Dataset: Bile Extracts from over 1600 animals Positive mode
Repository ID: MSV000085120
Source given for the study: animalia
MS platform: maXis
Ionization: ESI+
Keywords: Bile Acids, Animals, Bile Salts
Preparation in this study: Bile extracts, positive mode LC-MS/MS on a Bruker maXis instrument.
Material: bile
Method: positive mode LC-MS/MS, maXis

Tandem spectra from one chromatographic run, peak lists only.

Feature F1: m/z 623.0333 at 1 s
125.9909 5
269.9377 6
274.9300 4
287.9470 5
289.9415 8
291.9395 5
329.9576 6
331.9529 15
333.9462 5
349.9623 4
351.9590 10
353.9544 6
373.9642 5
393.9689 26
395.9684 5
413.9763 15
414.9616 4
415.9712 14
455.9869 21
457.9808 7
475.9931 25
477.9883 39
478.9769 4
540.0055 100
541.0104 12
558.0167 35
559.0197 4
623.0328 94

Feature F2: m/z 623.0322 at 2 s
125.9895 5
269.9414 5
274.9304 4
287.9445 5
289.9406 8
291.9400 5
331.9536 13
333.9492 5
349.9641 4
351.9601 7
353.9521 6
373.9645 4
391.9747 4
393.9717 22
395.9683 5
413.9775 17
415.9716 13
455.9886 19
457.9819 6
475.9939 21
477.9890 39
478.9939 4
539.8727 4
540.0063 100
541.0057 14
558.0150 38
559.0240 5
623.0323 96

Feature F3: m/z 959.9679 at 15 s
120.0057 6
158.9647 25
174.9389 6
216.9254 12
218.9209 6
226.9499 100
228.9533 6
232.8955 8
242.9270 31
255.9772 17
258.9011 5
260.9037 3
269.9980 3
280.0858 6
294.9373 4
352.8901 6
362.9214 12
368.8737 7
378.8981 4
412.8523 4
420.8809 7
430.9075 10
446.8889 4
459.9390 3
480.8496 3
488.8796 4
546.8229 3
624.8568 4

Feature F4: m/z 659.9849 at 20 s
135.0022 100
136.0074 11
150.9764 53
152.9801 7
166.9511 9
214.0052 12
246.9763 6
247.0159 18
270.9704 15
280.0893 6
286.0030 6
286.9594 7
289.0081 7
296.9872 7
304.9818 13
314.9998 33
326.0176 19
330.9774 8
338.9581 6
353.0026 7
359.0281 26
360.0242 6
375.0115 7
393.0027 6
403.1264 8
438.0342 7
579.1212 6
579.1584 7

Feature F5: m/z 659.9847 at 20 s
135.0023 100
136.0021 8
150.9770 48
166.9516 7
214.0103 7
221.0072 6
232.0180 8
247.0182 21
260.9491 6
270.9665 8
288.9704 5
297.9933 7
304.9740 10
306.9684 5
315.0030 18
326.0203 15
330.9805 7
344.0399 5
355.0023 6
359.0309 43
360.0338 9
361.0243 6
386.0681 6
399.0171 8
403.1048 9
481.0661 5
483.0746 6
579.1494 8

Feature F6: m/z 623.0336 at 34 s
125.9901 6
135.0026 7
204.9752 5
245.9393 5
248.9752 5
269.9366 9
289.9425 8
331.9540 12
333.9493 9
353.9532 5
393.9701 16
395.9580 6
411.9798 5
413.9754 19
415.9714 13
455.9823 15
456.9988 5
457.9871 10
475.9846 24
477.9868 39
478.9666 5
478.9931 6
539.8931 7
540.0092 100
541.0019 9
558.0098 26
559.0181 7
623.0317 85

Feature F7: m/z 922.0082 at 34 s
135.0012 5
150.9788 6
320.9243 4
359.0312 6
420.0273 4
463.8669 4
647.0370 4
706.9195 4
736.0736 3
922.0156 100

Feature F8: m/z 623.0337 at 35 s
135.0024 7
287.9479 6
289.9437 9
311.9458 5
329.9557 7
331.9527 10
351.9601 16
353.9433 5
373.9600 6
391.9688 4
393.9669 23
396.9398 5
413.9788 14
415.9757 12
416.9632 5
455.9869 22
457.9766 7
475.9961 25
477.9033 5
477.9855 43
478.9880 7
539.9144 6
540.0066 100
541.0123 15
557.9134 5
558.0165 36
559.0081 5
623.0322 86

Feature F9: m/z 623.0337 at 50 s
125.9928 5
267.9382 5
287.9509 4
289.9442 8
290.9255 5
331.9556 12
333.9485 6
351.9601 10
352.9475 5
353.9608 4
371.9655 4
373.9641 4
391.9721 5
393.9691 28
395.9658 4
413.9755 13
415.9745 16
416.9638 4
455.9874 22
457.9828 8
475.9913 21
476.9962 5
477.9894 39
478.9870 6
540.0060 100
541.0109 13
558.0151 28
623.0343 95

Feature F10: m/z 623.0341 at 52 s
269.9303 4
287.9479 3
289.9434 6
290.9272 3
291.9396 3
311.9411 4
329.9565 4
331.9527 12
333.9487 3
351.9627 8
353.9528 4
373.9640 4
393.9739 16
395.9539 4
413.9778 17
415.9705 13
455.9858 22
457.9840 4
475.9937 17
476.9956 3
477.9889 36
478.9896 4
540.0067 100
541.0123 11
558.0180 30
623.0341 89

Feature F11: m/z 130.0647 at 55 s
103.0546 18
104.0580 5
115.0561 6
130.0665 100

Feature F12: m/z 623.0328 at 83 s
125.9900 6
204.9742 4
269.9366 4
287.9464 6
289.9399 9
290.9286 5
291.9401 5
292.9229 4
331.9519 15
333.9493 4
351.9600 13
352.9386 4
353.9525 4
373.9633 4
393.9700 26
395.9660 6
413.9743 18
415.9715 17
455.9861 22
457.9840 6
475.9943 26
477.9875 39
478.9871 5
540.0048 100
541.0072 13
558.0189 35
559.0181 4
623.0307 94

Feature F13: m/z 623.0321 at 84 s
125.9907 4
269.9345 3
287.9484 6
289.9425 8
290.9266 5
291.9362 5
329.9574 5
331.9488 11
333.9483 4
351.9600 8
353.9562 6
373.9666 4
391.9700 3
393.9719 23
395.9675 5
411.9813 4
413.9761 17
415.9705 15
455.9849 20
457.9826 7
475.9944 27
477.9899 42
478.9880 5
540.0056 100
541.0046 11
558.0186 32
559.0251 5
623.0328 93

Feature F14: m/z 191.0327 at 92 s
116.0503 19
117.0534 4
144.0424 12
162.0062 4
162.0554 100
163.0584 10

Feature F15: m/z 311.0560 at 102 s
105.0320 14
118.0473 6
167.0251 6
174.0225 11
180.0322 6
184.0203 9
192.0298 27
198.0492 6
199.0287 7
201.0316 6
209.9941 12
210.0439 84
211.0285 7
211.0474 13
218.0083 12
218.0945 7
219.0538 6
227.0297 6
228.0540 100
229.0563 20
236.0360 8
237.0356 9
247.0465 6
254.0337 54
255.0272 6
255.9303 6
256.0013 6
272.0357 9

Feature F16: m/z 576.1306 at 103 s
105.0313 11
192.0341 13
210.0073 5
210.0431 35
218.0129 12
228.0534 74
230.0578 7
236.0247 16
254.0309 100
255.0335 14
272.0457 34
273.0486 9
277.0537 7
278.0722 5
295.0797 4
327.0957 15
328.1066 5
345.0721 6
345.1164 22
346.1159 5
353.0111 6
397.0589 14
398.0799 7
415.0830 40
416.0275 5
416.0597 13
417.0759 5
418.1007 4

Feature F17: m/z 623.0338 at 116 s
125.9931 4
269.9352 4
287.9428 4
289.9390 6
290.9283 5
291.9396 4
311.9504 4
329.9566 4
331.9508 11
333.9536 5
351.9597 8
353.9507 4
373.9699 4
391.9737 4
393.9699 24
395.9680 4
413.9753 16
415.9723 15
455.9845 23
457.9832 7
475.9937 23
477.9885 38
478.9817 5
540.0062 100
541.0088 12
558.0175 34
559.0243 4
623.0307 88

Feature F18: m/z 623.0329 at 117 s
125.9895 4
269.9379 4
287.9449 6
289.9424 9
290.9197 3
291.9348 4
329.9585 5
331.9553 12
333.9471 4
349.9657 4
351.9612 9
353.9555 5
373.9652 7
393.9684 24
395.9674 4
413.9768 15
415.9694 15
416.9512 4
455.9866 22
457.9811 8
475.9946 25
477.9896 40
478.9911 6
540.0074 100
541.0095 13
558.0171 37
559.0173 4
623.0328 99

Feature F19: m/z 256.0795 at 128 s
97.0321 5
123.0071 4
125.0582 5
128.9775 5
130.9914 5
131.0086 5
135.1197 7
137.0297 6
137.0575 23
138.0584 6
142.0275 8
156.0457 4
171.0723 6
180.9709 6
181.0094 6
181.0493 100
182.0521 13
193.8596 5
206.0487 6
250.0390 4

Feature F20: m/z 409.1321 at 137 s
144.0805 33
144.1456 6
164.0818 5
166.0393 6
190.0571 6
204.0640 5
206.0470 11
208.0800 8
216.0622 100
217.0644 14
217.1028 15
218.0623 9
226.0963 11
250.0389 5
264.9897 5
265.1031 6
268.0673 6
298.0984 6
308.1397 5
317.0748 5
324.1428 6
325.0613 6
339.1663 6
357.2109 9

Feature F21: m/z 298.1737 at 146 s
111.0747 8
113.0360 11
124.0439 7
126.0570 10
130.0618 7
147.0442 12
164.0491 6
166.0610 11
168.0784 6
181.0630 11
182.0694 6
184.0701 26
192.0697 7
194.0902 14
198.0706 10
198.0905 9
199.0823 10
206.0771 9
209.0299 6
210.0874 18
212.1028 100
213.1078 15
224.1003 18
238.0906 8
238.1181 26
239.1198 8
240.0684 7
261.0588 6

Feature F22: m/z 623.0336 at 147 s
125.9920 4
168.0012 3
204.9741 4
269.9353 4
287.9475 5
289.9404 7
290.9271 5
291.9396 5
311.9449 4
331.9531 12
349.9636 4
351.9614 8
353.9536 6
373.9640 3
393.9716 22
395.9652 6
413.9756 16
415.9717 15
455.9850 21
457.9887 6
475.9933 23
477.9886 41
478.9841 4
540.0057 100
541.0070 11
558.0143 35
559.0167 5
623.0329 84

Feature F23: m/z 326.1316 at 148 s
109.0294 6
144.0372 8
147.0464 6
151.0520 5
152.0442 11
152.0670 8
153.0089 3
153.0739 7
176.0585 5
176.0831 17
180.0769 100
181.0830 10
193.1004 3
198.0536 5
204.0914 3
207.0668 4
212.0291 4
212.0621 3
216.1165 7
222.0898 8
223.1022 4
226.0758 20
227.0816 6
233.0236 3
248.0678 3
251.0484 9
262.1105 12
324.1628 3

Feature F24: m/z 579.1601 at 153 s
130.9996 3
147.0459 4
158.0458 4
177.0521 6
180.0654 3
197.1302 3
204.0873 3
226.0244 10
227.0347 5
234.0135 3
270.0599 5
279.0948 4
301.0017 5
301.0658 100
302.0750 24
303.0665 8
336.0912 4
342.1049 4
354.0866 4
458.1794 4
463.0841 4

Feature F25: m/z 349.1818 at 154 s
96.0468 7
131.0839 6
147.0454 9
161.0307 6
177.0801 6
182.0871 11
185.0864 7
193.0533 6
202.1069 7
221.0086 10
227.0780 7
241.0979 11
243.1138 7
248.0746 7
255.0844 8
256.0927 12
260.1156 6
265.0902 7
273.1171 6
274.0944 6
275.0757 8
283.1197 6
286.1140 7
287.0761 8
289.1210 6
302.1031 7
311.1065 8
349.1844 100

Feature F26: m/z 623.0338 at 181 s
269.9373 5
287.9503 4
289.9405 7
290.9255 4
291.9395 4
292.9237 4
329.9545 5
331.9525 10
333.9466 4
351.9592 8
352.9443 4
353.9504 6
373.9635 5
393.9698 20
395.9659 5
411.9815 4
413.9753 15
415.9709 14
455.9890 19
457.9862 7
475.9938 21
477.9887 39
478.9728 4
540.0067 100
541.0067 12
558.0157 29
559.0220 4
623.0339 88

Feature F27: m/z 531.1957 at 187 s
137.0567 11
138.0664 3
147.0422 10
160.0750 100
161.0787 9
164.0611 3
177.0551 8
177.1003 4
202.0858 3
227.0712 4
254.0754 3
271.0499 4
283.0586 4
293.0174 5
338.1317 4
339.1360 3
355.1606 10
528.3085 4

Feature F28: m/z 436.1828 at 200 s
109.0282 6
112.0466 7
137.0596 8
145.1018 4
151.0510 3
152.0525 4
162.0568 4
166.0592 12
167.0621 3
179.0605 5
180.0795 8
192.0762 10
193.0822 5
194.0219 3
194.0918 100
195.0969 17
212.1016 5
220.0831 3
224.0829 4
226.0879 4
227.0758 3
238.0750 14
239.0768 4
241.1024 3
254.0261 4
264.1682 10
271.0608 4
283.1046 5

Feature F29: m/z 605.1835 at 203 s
131.0484 3
137.0573 6
151.0745 52
152.0793 9
189.0924 4
191.0685 3
203.1018 3
325.1290 4
367.1523 20
368.1483 3
381.1292 100
382.1369 23
383.1440 9
411.1435 22
412.1420 4
415.1026 6
429.1494 58
430.1551 15
433.1104 4
445.1125 3
557.1654 9
558.1573 4
605.1899 16

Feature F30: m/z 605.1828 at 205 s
137.0574 6
151.0413 4
151.0745 52
152.0795 8
189.0937 4
199.0170 3
203.1045 4
367.1506 18
368.1495 4
381.1281 100
382.1305 21
383.1424 9
401.1266 3
411.1397 17
412.1445 4
415.0985 6
416.1143 5
429.1512 57
430.1514 11
557.1581 6
605.1804 14

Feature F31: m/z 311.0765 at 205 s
97.0318 6
137.0338 5
137.0583 28
146.9940 8
149.0586 5
151.0749 100
152.0752 15
163.0781 6
164.0892 6
170.9953 10
177.0883 8
188.0877 5
189.0071 16
189.0893 11
193.0071 5
195.0645 5
201.0600 5
203.1035 13
207.0143 13
217.0849 6
233.0014 6
235.0227 5
236.0455 6
242.0742 6
251.0627 7
265.0325 5
269.0656 9
295.0453 9

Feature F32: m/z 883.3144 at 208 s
151.0791 5
247.1015 3
255.0675 4
255.1107 45
256.1167 7
271.0596 19
273.1196 3
283.0998 7
285.1196 4
301.1165 100
302.1173 18
317.1166 3
325.1451 3
371.1613 3
447.0895 4

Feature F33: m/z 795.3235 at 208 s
136.0551 9
137.0599 34
151.0765 88
152.0771 14
189.0920 21
203.1023 20
213.1118 9
219.0922 10
229.0938 10
233.1214 12
247.0968 45
248.1007 13
270.1646 15
271.0619 100
272.0555 18
276.0692 20
285.1082 10
305.0813 11
325.1382 25
326.1432 12
341.1473 10
343.1447 39
344.1221 14
344.1659 12
353.1092 10
353.1458 11
371.1366 12
447.0963 27

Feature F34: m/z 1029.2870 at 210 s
270.9822 3
271.0597 100
271.1164 4
272.0651 18
301.2545 4
447.0886 68
448.0379 3
448.0894 18
449.0941 4
523.2684 3

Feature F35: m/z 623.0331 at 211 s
125.9910 5
245.9404 4
269.9398 5
287.9472 7
289.9434 7
290.9310 5
291.9380 5
329.9566 4
331.9526 14
333.9521 4
351.9590 11
352.9460 4
353.9546 7
373.9592 5
393.9682 26
395.9632 6
413.9754 17
415.9699 13
455.9876 20
457.9865 5
475.9939 27
477.9892 44
478.9895 6
540.0052 100
541.0107 15
558.0164 37
559.0187 5
623.0322 98

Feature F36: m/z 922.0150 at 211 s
151.0739 3
164.0697 3
182.0769 5
219.1077 2
271.0668 5
301.0652 9
301.1104 2
302.0676 3
331.0766 3
341.1141 3
343.1292 3
354.1323 2
356.1770 2
359.1213 4
360.1134 2
360.1836 2
361.0969 6
361.1368 17
361.2054 2
362.1351 3
411.1406 4
447.0917 3
477.0995 4
479.2692 2
587.1877 4
588.1577 3
790.0127 2
922.0146 100

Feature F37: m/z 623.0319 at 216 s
248.9790 4
287.9473 4
289.9436 7
290.9245 4
329.9545 4
331.9541 10
333.9505 4
349.9615 4
351.9584 9
353.9577 4
373.9639 4
393.9694 21
413.9743 16
415.9728 13
455.9894 21
457.9855 8
475.9956 22
477.9904 37
478.9873 5
540.0063 96
541.0082 12
558.0184 35
623.0314 100

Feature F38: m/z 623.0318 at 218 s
125.9922 4
204.9712 4
269.9351 4
287.9485 5
289.9435 8
290.9278 4
291.9392 5
329.9557 4
331.9525 11
351.9590 8
352.9485 4
353.9557 5
393.9697 22
395.9673 4
413.9739 12
415.9719 16
416.9573 4
455.9877 22
457.9839 7
475.9941 25
477.9890 34
478.9796 6
540.0051 100
541.0082 12
558.0164 32
559.0187 4
623.0312 99

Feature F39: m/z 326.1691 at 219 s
109.0285 8
110.0336 12
128.0466 3
164.0446 14
182.0560 12
192.0768 76
193.0800 9
194.0851 3
210.0867 100
211.0903 8
220.0689 6
228.0609 5
238.0797 10
242.0766 8
256.0904 34

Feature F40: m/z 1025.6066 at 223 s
141.0175 4
239.1790 4
271.2060 16
272.2057 5
279.2101 4
297.2203 39
298.2217 12
301.2504 5
315.2309 51
316.2333 22
317.2360 4
333.2408 100
334.2459 35
335.2469 10
337.2538 4
462.2661 35
463.2688 10
464.2739 4
480.2796 9
509.2716 28
510.2776 15
511.2773 3

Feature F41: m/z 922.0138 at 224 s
215.1365 1
239.1791 2
271.2068 2
295.2153 1
297.1826 1
297.2202 4
298.2237 1
299.2326 1
301.2572 1
303.1336 1
313.2117 2
315.1827 1
315.2320 7
316.2305 1
331.0858 1
333.1427 1
333.2401 14
334.2441 2
335.2500 1
361.1824 1
373.1419 2
462.2765 2
489.2312 1
509.2722 3
565.9641 1
677.9851 2
789.9942 3
922.0168 100

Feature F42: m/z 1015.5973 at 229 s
126.0219 12
337.2505 10
355.2607 11
412.2824 7
430.2909 5
462.2657 34
463.2711 9
464.2762 8
480.2755 100
481.2808 30
482.2761 9
498.2877 29
499.2910 10
516.2970 11

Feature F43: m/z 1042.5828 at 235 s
462.2650 23
463.2704 8
480.2764 100
481.2800 31
482.2766 8
498.2876 75
499.2910 22
500.2932 8
516.2968 61
517.3021 20
518.3043 6
538.2814 49
539.2821 15
540.2785 5
1031.5908 10
1032.6005 8
1033.6039 3

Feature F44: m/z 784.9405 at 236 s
126.0213 8
148.0061 5
184.0731 4
337.2509 6
355.2615 8
462.2655 30
463.2719 9
464.2624 4
480.2773 100
481.2801 29
482.2794 10
498.2884 30
499.2853 10
500.2903 4
516.2977 15
517.3027 6
520.2718 11
538.2792 61
539.2817 19
540.2769 5

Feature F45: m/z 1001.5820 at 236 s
126.0221 9
337.2513 6
355.2616 7
450.2660 49
451.2696 14
452.2695 4
460.2507 4
462.2659 34
463.2690 10
464.2770 8
468.2755 8
478.2592 9
480.2758 100
481.2802 29
482.2785 9
496.2729 3
498.2868 34
499.2906 9
514.2834 4
516.2975 13
517.3018 4

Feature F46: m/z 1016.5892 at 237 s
450.2661 35
451.2696 12
452.2689 4
462.2643 22
463.2711 8
464.1678 3
464.2801 77
465.2833 25
466.2845 9
468.2760 13
469.2759 4
478.2639 7
480.2769 100
481.2773 28
482.2879 29
483.2914 7
486.2866 5
496.2717 4
498.2864 59
499.2897 19
500.2999 16
501.3039 6
514.2795 8
516.2969 37
517.3010 11
518.2946 4

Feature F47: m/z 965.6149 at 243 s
126.0229 4
161.1346 3
337.2534 10
339.2661 7
412.2817 78
413.2885 22
414.2915 4
428.2805 3
430.2930 42
431.2943 14
446.2869 3
448.3036 15
449.3048 5
464.2823 100
465.2856 29
466.2952 10
466.3087 10
480.2707 6
482.2888 17
483.2953 4

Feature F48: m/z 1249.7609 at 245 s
412.2802 5
430.2943 7
448.3082 6
464.2812 100
465.2837 24
466.3129 25
467.3182 9
480.2760 14
481.2710 4
482.2917 45
483.2967 13
484.2918 6
498.2800 6
500.3023 49
501.3045 12
502.3068 6
516.2986 6
965.6132 5
966.6206 3
999.6037 32
1000.6096 19
1001.6128 10
1002.6139 3

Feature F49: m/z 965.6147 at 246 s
319.2407 5
337.2505 19
338.2537 5
412.2824 100
413.2859 29
414.2883 4
430.2929 59
431.2963 17
448.3036 25
449.3078 7
464.2814 19
465.2861 6
466.3134 25
467.3176 7
482.2899 3

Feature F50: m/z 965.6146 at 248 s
319.2397 5
337.2507 13
338.2528 5
339.2652 3
412.2827 62
413.2850 18
430.2925 38
431.2969 12
448.3048 17
449.3118 5
464.2810 100
465.2859 29
466.3080 15
467.3204 4
480.2702 3
482.2903 17
483.2988 5

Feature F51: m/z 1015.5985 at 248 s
126.0216 5
337.2513 16
338.2550 4
339.2646 3
462.2653 100
463.2688 31
464.2794 80
465.2841 26
466.2815 8
480.2765 52
481.2787 15
482.2887 17
483.2917 5
498.2884 26
499.2902 8
500.2980 5
516.2961 10
